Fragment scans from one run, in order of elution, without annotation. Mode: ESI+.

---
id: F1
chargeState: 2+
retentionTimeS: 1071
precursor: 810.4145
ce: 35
mzs: [665.8438, 666.5493, 680.0197, 680.9697, 722.6422, 727.6827, 736.5488, 737.4968, 788.0613, 793.0881, 793.9734, 994.3793, 1065.3766, 1066.4380, 1164.4651, 1165.4933, 1221.4790, 1222.4620]
intensities: [8, 7, 47, 7, 12, 5, 100, 9, 14, 6, 5, 4, 7, 4, 20, 11, 7, 5]

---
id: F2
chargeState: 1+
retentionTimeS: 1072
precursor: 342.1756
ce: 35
mzs: [117.0524, 127.0945, 162.9340, 229.1442, 274.0318, 283.3035, 297.0560, 322.0065, 323.3911]
intensities: [18, 5, 100, 6, 15, 8, 15, 3, 16]

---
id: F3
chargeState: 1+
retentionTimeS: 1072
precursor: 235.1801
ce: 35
mzs: [86.0398, 87.0606]
intensities: [100, 5]

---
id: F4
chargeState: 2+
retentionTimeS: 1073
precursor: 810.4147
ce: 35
mzs: [308.3092, 666.1010, 680.0270, 680.9634, 722.3723, 723.1096, 727.6677, 736.5325, 737.4332, 788.1793, 793.6517, 994.4119, 1065.3787, 1066.3433, 1164.4365, 1165.5042, 1221.5536, 1222.5804]
intensities: [3, 15, 50, 8, 9, 9, 5, 100, 15, 18, 8, 5, 8, 4, 19, 13, 10, 6]

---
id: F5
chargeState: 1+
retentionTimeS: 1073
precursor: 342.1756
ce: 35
mzs: [117.1044, 127.0888, 163.0952, 229.1887, 237.0978, 243.0324, 274.0564, 283.2090, 297.1888, 313.9050, 323.1729]
intensities: [27, 6, 100, 9, 3, 4, 25, 14, 29, 5, 5]

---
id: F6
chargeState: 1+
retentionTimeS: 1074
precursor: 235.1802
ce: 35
mzs: [86.0596, 87.0192]
intensities: [100, 5]

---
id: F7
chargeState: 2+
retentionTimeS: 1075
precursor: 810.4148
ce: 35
mzs: [665.9813, 679.8254, 680.4634, 722.6288, 727.5933, 728.2462, 736.5309, 737.4471, 787.8069, 788.5286, 793.5604, 994.4912, 1065.3182, 1066.3857, 1164.4062, 1165.4844, 1221.5481, 1222.4519]
intensities: [13, 31, 27, 12, 4, 4, 100, 14, 9, 9, 7, 6, 7, 5, 18, 11, 9, 5]

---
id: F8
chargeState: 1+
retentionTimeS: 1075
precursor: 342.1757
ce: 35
mzs: [117.1129, 120.1176, 145.1054, 162.1971, 162.9671, 229.2472, 237.2695, 243.1620, 253.0813, 274.1520, 279.1595, 282.3488, 283.2618, 297.0388, 298.2258, 323.2339, 325.3001]
intensities: [22, 4, 4, 18, 100, 10, 6, 5, 4, 88, 6, 4, 4, 37, 5, 18, 7]

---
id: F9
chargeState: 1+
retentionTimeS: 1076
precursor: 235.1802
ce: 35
mzs: [86.0186, 87.0593]
intensities: [100, 6]

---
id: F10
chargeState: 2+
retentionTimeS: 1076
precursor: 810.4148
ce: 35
mzs: [666.0910, 679.8741, 680.5237, 722.4102, 723.0574, 727.6668, 736.5526, 737.4357, 787.7786, 788.5641, 793.0819, 994.3776, 1065.4224, 1164.4952, 1165.4675, 1166.4727, 1221.5161, 1222.5227]
intensities: [14, 32, 23, 8, 8, 4, 100, 13, 8, 10, 7, 5, 7, 19, 10, 4, 10, 6]

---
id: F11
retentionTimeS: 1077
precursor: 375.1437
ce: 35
mzs: [237.0983, 283.0475, 310.9684, 328.9902, 356.3655, 356.9805]
intensities: [6, 23, 100, 50, 7, 26]

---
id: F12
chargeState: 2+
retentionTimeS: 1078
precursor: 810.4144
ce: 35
mzs: [666.0981, 679.8464, 680.5138, 722.4016, 723.1071, 736.5931, 737.4594, 787.8336, 788.5609, 793.1624, 794.0143, 994.3685, 1065.4686, 1066.5035, 1164.5044, 1165.4702, 1221.4879, 1222.5250]
intensities: [15, 29, 31, 9, 8, 100, 9, 12, 8, 6, 4, 4, 8, 4, 18, 11, 8, 5]

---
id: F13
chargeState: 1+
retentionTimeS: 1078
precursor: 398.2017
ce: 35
mzs: [163.0077, 200.9800, 240.7997, 258.8738, 276.9872, 294.1782, 294.9182, 311.8299, 312.8721]
intensities: [5, 4, 4, 30, 8, 14, 100, 3, 15]

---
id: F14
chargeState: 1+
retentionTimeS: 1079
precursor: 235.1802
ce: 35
mzs: [86.0196, 87.0741]
intensities: [100, 5]

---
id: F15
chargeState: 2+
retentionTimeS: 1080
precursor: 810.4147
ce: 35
mzs: [665.8879, 666.5058, 679.9964, 680.9225, 722.3355, 722.9861, 727.7370, 736.3556, 737.0569, 787.7836, 788.5633, 793.2634, 1065.3955, 1066.4612, 1164.4917, 1165.4535, 1221.5105, 1222.5403]
intensities: [12, 10, 82, 10, 10, 11, 8, 100, 74, 14, 16, 10, 13, 8, 32, 16, 14, 9]

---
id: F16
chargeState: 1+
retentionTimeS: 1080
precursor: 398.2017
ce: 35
mzs: [162.9226, 200.9871, 216.8418, 240.9354, 248.9293, 258.8264, 276.8909, 294.3465, 295.0566, 312.7271]
intensities: [5, 4, 4, 5, 4, 28, 6, 19, 100, 17]

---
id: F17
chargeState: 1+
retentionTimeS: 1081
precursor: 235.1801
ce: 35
mzs: [86.0230, 87.0738]
intensities: [100, 6]

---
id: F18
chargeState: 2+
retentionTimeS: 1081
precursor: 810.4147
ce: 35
mzs: [665.8307, 666.5885, 679.7687, 680.5120, 722.6568, 736.3260, 737.0450, 787.8754, 788.6151, 793.3096, 994.4146, 1065.4164, 1066.4744, 1164.4800, 1165.4557, 1166.5707, 1221.4698, 1222.5641]
intensities: [14, 13, 51, 39, 23, 100, 76, 17, 11, 8, 7, 13, 7, 33, 19, 6, 14, 10]

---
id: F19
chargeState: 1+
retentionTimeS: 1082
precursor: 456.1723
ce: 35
mzs: [180.0747, 353.3600, 381.1443]
intensities: [100, 5, 5]

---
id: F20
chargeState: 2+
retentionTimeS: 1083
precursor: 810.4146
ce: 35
mzs: [666.0460, 680.0253, 680.9153, 722.6929, 727.9073, 736.5632, 737.4850, 788.0265, 789.0769, 793.2299, 794.1380, 994.4280, 1065.3890, 1066.4399, 1164.4509, 1165.5238, 1221.4874, 1222.5281]
intensities: [12, 48, 7, 16, 3, 100, 10, 17, 4, 5, 3, 5, 8, 5, 18, 12, 9, 5]

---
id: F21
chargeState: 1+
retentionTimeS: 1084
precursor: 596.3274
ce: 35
mzs: [270.0396, 333.1094, 340.2560, 376.3392, 383.1073, 384.3013, 397.2426, 435.2642, 449.6675, 452.4648, 458.2309, 489.9792, 523.7148, 551.8025, 564.3723, 578.1190, 584.0515, 594.6457]
intensities: [24, 24, 28, 12, 22, 19, 19, 55, 13, 28, 38, 16, 23, 24, 29, 100, 18, 21]

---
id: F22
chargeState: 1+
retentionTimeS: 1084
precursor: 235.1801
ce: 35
mzs: [86.0385, 87.0596]
intensities: [100, 6]

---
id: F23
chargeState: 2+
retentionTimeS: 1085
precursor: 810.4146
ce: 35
mzs: [665.9341, 666.5549, 679.7914, 680.4715, 722.4183, 723.0438, 736.3100, 737.0001, 787.7850, 788.5073, 793.2745, 994.5053, 1065.3927, 1066.4441, 1164.4299, 1165.5201, 1221.5476, 1222.5779]
intensities: [17, 8, 52, 48, 15, 13, 100, 97, 16, 21, 10, 8, 17, 8, 30, 21, 15, 7]

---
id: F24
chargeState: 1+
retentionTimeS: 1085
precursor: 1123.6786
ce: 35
mzs: [994.4608, 1037.5725, 1065.5736, 1095.5378, 1105.5413]
intensities: [7, 4, 100, 4, 23]

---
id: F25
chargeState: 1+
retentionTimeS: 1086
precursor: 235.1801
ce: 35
mzs: [86.0262, 87.0884]
intensities: [100, 6]

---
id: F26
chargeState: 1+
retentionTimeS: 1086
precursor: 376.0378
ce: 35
mzs: [307.9738, 308.9236]
intensities: [100, 8]

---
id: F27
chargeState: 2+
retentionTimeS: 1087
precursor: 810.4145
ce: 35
mzs: [666.1013, 679.8588, 680.6030, 722.3314, 723.0245, 727.8596, 736.5515, 737.4473, 788.1227, 793.5447, 994.4398, 1065.4087, 1066.3892, 1164.4226, 1165.4648, 1221.4778, 1222.5690]
intensities: [12, 31, 24, 6, 7, 6, 100, 12, 15, 6, 4, 8, 4, 20, 11, 9, 5]

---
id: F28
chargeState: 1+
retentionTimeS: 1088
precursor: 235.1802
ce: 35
mzs: [86.0087, 87.0775]
intensities: [100, 5]

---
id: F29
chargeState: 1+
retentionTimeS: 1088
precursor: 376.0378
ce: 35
mzs: [307.9886, 308.9960]
intensities: [100, 3]

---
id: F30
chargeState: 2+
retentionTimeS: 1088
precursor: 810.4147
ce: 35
mzs: [666.1257, 679.8375, 680.4871, 722.5704, 723.4194, 727.6463, 736.5207, 737.4517, 788.1088, 793.2392, 994.4350, 1065.3796, 1066.4385, 1164.4700, 1165.5414, 1166.4438, 1221.4672, 1222.4749]
intensities: [15, 32, 31, 15, 3, 4, 100, 15, 17, 7, 4, 8, 4, 20, 10, 4, 8, 6]

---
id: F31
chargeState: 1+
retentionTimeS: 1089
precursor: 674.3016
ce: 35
mzs: [313.0717, 330.4035, 331.0606, 440.1023, 458.8425, 475.8944, 476.9111, 492.4153, 494.5460, 495.1793, 510.7056, 603.4284, 638.6306, 642.2797, 652.4189, 655.6729, 656.5989, 657.6736]
intensities: [58, 12, 38, 11, 37, 8, 32, 8, 100, 39, 55, 8, 11, 9, 8, 8, 40, 10]

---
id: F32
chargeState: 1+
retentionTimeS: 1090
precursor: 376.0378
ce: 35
mzs: [307.9518, 308.9937]
intensities: [100, 7]

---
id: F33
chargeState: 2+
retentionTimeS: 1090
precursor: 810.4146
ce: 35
mzs: [666.2511, 679.8559, 680.5269, 722.3244, 722.9286, 727.9942, 736.5669, 737.4552, 787.8740, 788.5579, 793.6259, 994.4140, 1065.3867, 1066.4607, 1164.4398, 1165.4971, 1221.4954, 1222.4656]
intensities: [15, 34, 24, 5, 6, 4, 100, 15, 12, 9, 5, 5, 9, 5, 20, 10, 8, 6]

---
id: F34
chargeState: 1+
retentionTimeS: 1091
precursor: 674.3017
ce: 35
mzs: [285.1158, 297.0437, 313.0901, 330.3425, 331.1094, 440.3994, 441.0596, 458.8613, 476.6816, 493.0680, 494.7509, 510.5588, 600.3409, 633.6746, 638.8034, 643.9861, 656.2755, 657.0963]
intensities: [11, 7, 43, 8, 47, 9, 8, 30, 10, 6, 100, 30, 6, 5, 11, 6, 26, 11]

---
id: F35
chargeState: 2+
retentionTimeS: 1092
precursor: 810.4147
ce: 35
mzs: [665.8204, 666.5432, 680.0109, 680.9891, 722.3560, 723.0642, 728.1861, 736.5503, 737.5053, 787.8813, 788.5638, 793.0617, 994.4377, 1065.4501, 1164.5021, 1165.5287, 1221.4443, 1222.4803]
intensities: [9, 7, 54, 8, 9, 8, 7, 100, 11, 10, 9, 5, 5, 10, 21, 11, 10, 5]

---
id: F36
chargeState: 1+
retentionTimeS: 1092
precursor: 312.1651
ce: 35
mzs: [114.0821, 176.9650, 178.9785, 204.0453, 205.9185, 208.2595, 210.1686, 211.0604, 246.0438, 247.1318, 247.9862, 269.9553, 271.0516, 283.9690, 295.1211]
intensities: [7, 6, 3, 19, 11, 5, 4, 6, 46, 11, 20, 19, 4, 100, 4]

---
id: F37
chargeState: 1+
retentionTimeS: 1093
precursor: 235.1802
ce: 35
mzs: [86.0146, 86.9970]
intensities: [100, 5]

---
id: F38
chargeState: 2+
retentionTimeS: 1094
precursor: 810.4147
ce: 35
mzs: [665.8577, 666.5776, 680.0150, 680.9177, 722.8210, 727.6241, 736.2983, 737.0215, 787.7845, 788.5306, 793.5553, 994.4150, 1065.4530, 1066.4707, 1164.4941, 1165.4885, 1221.4771, 1222.5308]
intensities: [14, 12, 82, 11, 25, 6, 100, 90, 15, 16, 12, 6, 15, 8, 33, 18, 14, 7]

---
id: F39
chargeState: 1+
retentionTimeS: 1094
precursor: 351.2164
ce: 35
mzs: [287.1866, 305.0615, 333.0142]
intensities: [4, 5, 100]

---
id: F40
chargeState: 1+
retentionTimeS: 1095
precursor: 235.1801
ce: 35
mzs: [86.0555, 87.1517]
intensities: [100, 6]

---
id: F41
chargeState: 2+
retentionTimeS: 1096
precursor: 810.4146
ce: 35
mzs: [666.0916, 679.8937, 680.5560, 722.3730, 723.0511, 727.6530, 736.5652, 737.5145, 787.8195, 788.5451, 792.8636, 793.6077, 1065.4026, 1066.3995, 1164.3801, 1165.4497, 1221.4941, 1222.5918]
intensities: [12, 34, 24, 10, 7, 5, 100, 11, 9, 10, 3, 5, 6, 5, 19, 9, 7, 6]

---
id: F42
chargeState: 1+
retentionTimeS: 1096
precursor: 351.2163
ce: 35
mzs: [287.1686, 305.1364, 333.0943]
intensities: [6, 5, 100]

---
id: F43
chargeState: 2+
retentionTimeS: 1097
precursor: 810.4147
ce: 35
mzs: [665.8273, 666.4664, 679.7906, 680.5573, 722.5510, 727.6888, 736.3882, 737.1227, 787.7830, 788.4489, 793.1969, 994.3984, 1065.4481, 1164.5011, 1165.5139, 1166.5443, 1221.4304, 1222.5632]
intensities: [11, 12, 45, 44, 17, 10, 100, 73, 11, 19, 7, 7, 13, 29, 18, 6, 12, 8]

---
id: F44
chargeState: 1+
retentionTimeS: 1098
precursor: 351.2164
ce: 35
mzs: [287.1864, 305.2013, 315.1086, 333.0595]
intensities: [5, 6, 4, 100]

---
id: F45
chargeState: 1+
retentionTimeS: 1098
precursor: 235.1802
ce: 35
mzs: [86.0320, 87.0464]
intensities: [100, 5]

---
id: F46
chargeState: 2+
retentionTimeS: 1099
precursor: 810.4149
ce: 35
mzs: [666.0403, 680.0280, 680.9894, 722.2851, 723.0662, 727.6605, 736.5411, 737.4512, 788.0695, 793.1456, 793.8914, 994.3972, 1065.4174, 1066.4336, 1164.4758, 1165.4917, 1221.4490, 1222.4830]
intensities: [14, 52, 8, 8, 9, 4, 100, 14, 16, 6, 3, 4, 9, 4, 21, 13, 8, 6]

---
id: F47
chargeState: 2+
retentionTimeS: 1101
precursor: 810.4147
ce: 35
mzs: [666.1172, 680.0333, 681.1030, 722.3536, 723.1206, 727.6491, 736.5610, 737.3905, 788.0479, 793.5873, 994.3833, 1065.3955, 1066.4573, 1164.4890, 1165.4883, 1166.4397, 1221.4937, 1222.4929]
intensities: [12, 53, 6, 7, 7, 5, 100, 13, 16, 7, 6, 8, 5, 21, 12, 4, 8, 6]

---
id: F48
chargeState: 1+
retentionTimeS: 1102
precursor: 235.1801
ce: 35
mzs: [86.0661, 87.0408]
intensities: [100, 5]

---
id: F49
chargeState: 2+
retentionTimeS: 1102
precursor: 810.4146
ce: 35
mzs: [666.1989, 679.7941, 680.5200, 722.6074, 727.6942, 736.2979, 737.0164, 788.0425, 793.1844, 794.0846, 994.3726, 1065.4307, 1066.4451, 1164.5308, 1165.5154, 1166.5303, 1221.4459, 1222.4690]
intensities: [24, 57, 39, 24, 7, 87, 100, 24, 15, 6, 8, 15, 8, 28, 19, 6, 14, 9]

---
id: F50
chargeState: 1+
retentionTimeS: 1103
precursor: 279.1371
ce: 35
mzs: [85.9767, 129.1646, 133.0195, 149.1588, 169.1718, 170.0826, 196.9625, 198.1411, 201.1052, 222.1533, 228.1678, 233.1148, 237.2451, 238.0638, 256.1942, 261.0492, 262.2090, 270.3281]
intensities: [8, 13, 9, 22, 17, 26, 11, 9, 100, 19, 10, 37, 10, 21, 17, 54, 9, 34]

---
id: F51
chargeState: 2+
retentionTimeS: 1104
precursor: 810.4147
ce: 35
mzs: [665.8493, 666.5186, 679.8144, 680.4453, 722.3619, 723.1832, 727.8242, 736.5142, 737.4474, 788.1309, 792.8963, 793.6791, 1065.4138, 1066.3698, 1164.4980, 1165.5056, 1221.4989, 1222.4481]
intensities: [9, 6, 29, 28, 8, 7, 5, 100, 14, 17, 5, 5, 8, 5, 17, 10, 7, 5]

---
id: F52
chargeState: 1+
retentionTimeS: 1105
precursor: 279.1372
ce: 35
mzs: [86.0506, 149.1560, 169.1556, 170.1035, 197.0612, 198.1518, 201.0611, 213.2356, 219.1823, 222.2195, 229.2053, 233.0917, 236.0392, 238.0544, 255.9453, 261.1277, 261.8734, 270.0718]
intensities: [10, 14, 36, 21, 35, 9, 100, 9, 20, 18, 14, 38, 8, 32, 15, 44, 7, 64]

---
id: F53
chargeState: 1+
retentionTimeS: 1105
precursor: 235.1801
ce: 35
mzs: [86.0571, 87.0333]
intensities: [100, 5]

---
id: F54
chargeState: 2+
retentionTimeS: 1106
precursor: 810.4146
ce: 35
mzs: [665.9335, 666.6022, 679.7817, 680.5021, 722.6415, 727.7119, 736.3085, 736.9951, 788.0547, 792.9189, 793.6627, 994.4111, 1065.4098, 1066.4683, 1164.5173, 1165.4961, 1221.4843, 1222.4829]
intensities: [18, 11, 58, 47, 24, 10, 100, 98, 30, 9, 11, 8, 15, 9, 38, 20, 15, 11]

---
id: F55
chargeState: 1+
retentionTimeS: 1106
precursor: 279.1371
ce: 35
mzs: [86.1013, 149.0034, 169.1328, 196.9661, 201.1119, 204.9164, 220.9886, 222.2516, 228.2543, 232.2019, 233.1798, 237.0525, 238.1166, 251.0532, 255.9943, 261.1566, 270.0952, 270.7126]
intensities: [9, 16, 33, 12, 100, 17, 14, 15, 14, 8, 18, 18, 36, 18, 10, 46, 27, 9]

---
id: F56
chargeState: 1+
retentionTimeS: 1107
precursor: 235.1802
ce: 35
mzs: [86.0164, 87.0720]
intensities: [100, 6]

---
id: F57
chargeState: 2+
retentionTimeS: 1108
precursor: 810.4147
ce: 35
mzs: [666.1067, 679.7922, 680.5376, 722.4012, 723.0600, 727.6581, 736.3383, 737.0400, 788.0516, 788.9921, 793.2394, 994.3882, 1065.3969, 1066.3069, 1164.5098, 1165.4623, 1221.4557, 1222.5588]
intensities: [20, 48, 35, 13, 11, 7, 100, 72, 24, 6, 10, 6, 12, 8, 31, 18, 12, 8]

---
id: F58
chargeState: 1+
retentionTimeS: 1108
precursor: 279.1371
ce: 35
mzs: [149.0970, 167.0230, 169.0892, 183.2373, 197.0757, 198.0130, 201.1252, 205.0012, 219.2018, 220.8698, 222.9910, 232.9926, 238.1335, 239.0767, 242.9866, 250.3038, 261.1858, 270.2861]
intensities: [9, 7, 9, 7, 8, 5, 100, 18, 16, 4, 6, 12, 42, 5, 6, 5, 37, 38]

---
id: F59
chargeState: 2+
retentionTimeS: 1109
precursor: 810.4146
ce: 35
mzs: [665.8082, 666.5314, 679.9947, 680.9794, 722.4002, 723.0887, 727.5889, 736.2699, 736.9919, 788.0374, 793.4547, 994.3438, 1065.3740, 1066.4796, 1164.3994, 1165.5156, 1221.5251, 1222.5203]
intensities: [13, 14, 90, 14, 13, 13, 7, 100, 83, 28, 8, 7, 14, 8, 31, 17, 14, 11]

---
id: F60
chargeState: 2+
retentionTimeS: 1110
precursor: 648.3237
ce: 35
mzs: [205.1720, 292.1436, 391.0317, 496.8170, 532.3051, 540.2545, 546.1887, 566.8881, 580.7889, 589.7188, 630.0206, 630.8243, 678.4634, 806.3583, 905.3940, 992.3413, 1004.4471, 1091.4043]
intensities: [11, 27, 12, 16, 19, 11, 35, 11, 22, 52, 12, 21, 17, 29, 50, 26, 53, 100]

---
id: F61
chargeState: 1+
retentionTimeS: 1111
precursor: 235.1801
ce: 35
mzs: [86.0351, 87.0536]
intensities: [100, 5]

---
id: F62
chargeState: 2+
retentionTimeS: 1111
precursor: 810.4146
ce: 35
mzs: [666.1231, 679.5817, 680.2092, 722.3754, 723.1150, 727.6451, 736.5450, 737.4305, 787.8395, 788.4820, 793.1345, 794.0464, 994.4338, 1065.4648, 1164.4219, 1165.4851, 1221.5125, 1222.4952]
intensities: [15, 8, 51, 8, 8, 4, 100, 12, 9, 11, 7, 4, 4, 7, 19, 12, 8, 7]

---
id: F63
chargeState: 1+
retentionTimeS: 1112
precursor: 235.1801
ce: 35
mzs: [86.0723, 87.1206]
intensities: [100, 5]

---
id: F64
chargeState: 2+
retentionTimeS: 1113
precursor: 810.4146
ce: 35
mzs: [666.0351, 679.7972, 680.5310, 722.3986, 723.0335, 736.3592, 737.0245, 787.8005, 788.5827, 793.1116, 793.7989, 994.4050, 1065.4148, 1066.4846, 1164.5000, 1165.4739, 1221.4435, 1222.4534]
intensities: [21, 47, 45, 14, 10, 100, 72, 17, 13, 6, 6, 6, 13, 7, 29, 19, 15, 8]

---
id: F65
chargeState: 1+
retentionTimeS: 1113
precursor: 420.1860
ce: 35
mzs: [132.9911, 145.0352, 157.0772, 163.0261, 187.0450, 205.0132, 216.9271, 222.7953, 234.9075, 240.8987, 252.7988, 258.2419, 258.9966, 270.8714, 276.9607, 288.0716, 295.0347, 402.4938]
intensities: [10, 15, 6, 10, 7, 15, 18, 8, 6, 14, 21, 8, 50, 31, 18, 7, 100, 9]

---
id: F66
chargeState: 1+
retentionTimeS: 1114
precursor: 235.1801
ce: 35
mzs: [86.0620, 87.0720]
intensities: [100, 5]

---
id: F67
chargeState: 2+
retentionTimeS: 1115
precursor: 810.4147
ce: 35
mzs: [665.7742, 666.5610, 679.8195, 680.5327, 722.6572, 727.7693, 736.5639, 737.4471, 787.8320, 788.4976, 793.1855, 994.3920, 1065.4813, 1066.4409, 1164.4634, 1165.4709, 1221.4215, 1222.5176]
intensities: [7, 8, 29, 29, 14, 6, 100, 15, 9, 10, 7, 5, 8, 4, 18, 12, 9, 5]

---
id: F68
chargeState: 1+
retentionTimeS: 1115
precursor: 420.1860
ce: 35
mzs: [127.0309, 133.1354, 144.9965, 157.1691, 162.9334, 187.0444, 204.9928, 217.0767, 223.0547, 234.9788, 241.0766, 252.8013, 259.0146, 270.7885, 276.9417, 288.0883, 295.1082, 402.8740]
intensities: [6, 9, 17, 6, 14, 7, 16, 21, 5, 8, 13, 26, 52, 28, 23, 8, 100, 6]

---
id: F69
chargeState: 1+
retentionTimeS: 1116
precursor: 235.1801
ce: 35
mzs: [86.0523, 87.0239]
intensities: [100, 5]

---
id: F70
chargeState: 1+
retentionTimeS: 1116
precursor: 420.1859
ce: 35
mzs: [127.0735, 132.9851, 144.9965, 162.9262, 187.1188, 205.1446, 216.8554, 223.0099, 235.1122, 240.9339, 252.9298, 258.8338, 270.1068, 270.8124, 276.8380, 287.9720, 294.2751, 294.9360]
intensities: [4, 7, 12, 10, 5, 13, 12, 5, 5, 10, 15, 46, 5, 21, 18, 5, 12, 100]

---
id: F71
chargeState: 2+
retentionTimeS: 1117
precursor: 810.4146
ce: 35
mzs: [666.0037, 679.7991, 680.4061, 722.2859, 722.9472, 727.5507, 736.4252, 788.0712, 792.8109, 793.5799, 801.7026, 994.4136, 1065.3575, 1066.5123, 1164.4445, 1165.5549, 1221.4470, 1222.4905]
intensities: [14, 43, 12, 10, 4, 4, 100, 19, 4, 4, 5, 5, 11, 3, 25, 7, 11, 3]

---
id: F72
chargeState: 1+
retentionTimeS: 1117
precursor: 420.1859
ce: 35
mzs: [133.1210, 144.9772, 162.9317, 187.0995, 205.0248, 216.8875, 222.9601, 234.9992, 241.1104, 252.7957, 258.3082, 258.9327, 270.0581, 270.8067, 276.9425, 288.0540, 294.2725, 294.9424]
intensities: [7, 12, 8, 5, 11, 12, 5, 4, 8, 16, 6, 38, 5, 21, 13, 5, 15, 100]

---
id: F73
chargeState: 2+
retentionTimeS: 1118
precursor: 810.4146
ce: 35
mzs: [308.2962, 665.9668, 679.9349, 722.5223, 736.4429, 787.8338, 788.4767, 792.6679, 793.5070, 801.6561, 994.3972, 1065.3943, 1164.4872, 1165.5417, 1221.5286, 1222.5452]
intensities: [3, 14, 55, 14, 100, 14, 5, 3, 5, 6, 5, 11, 27, 8, 11, 4]

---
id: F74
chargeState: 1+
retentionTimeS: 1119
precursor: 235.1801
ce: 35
mzs: [86.0589, 87.0446]
intensities: [100, 5]

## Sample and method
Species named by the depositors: Cucurbita maxima
MS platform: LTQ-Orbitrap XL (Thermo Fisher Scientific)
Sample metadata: tissue: fruit; treatment: boiled; organism: Cucurbita maxima; isolate: KDRI2022_SE67_CM0001
Study: LC-MS analysis of boiled squash
Repository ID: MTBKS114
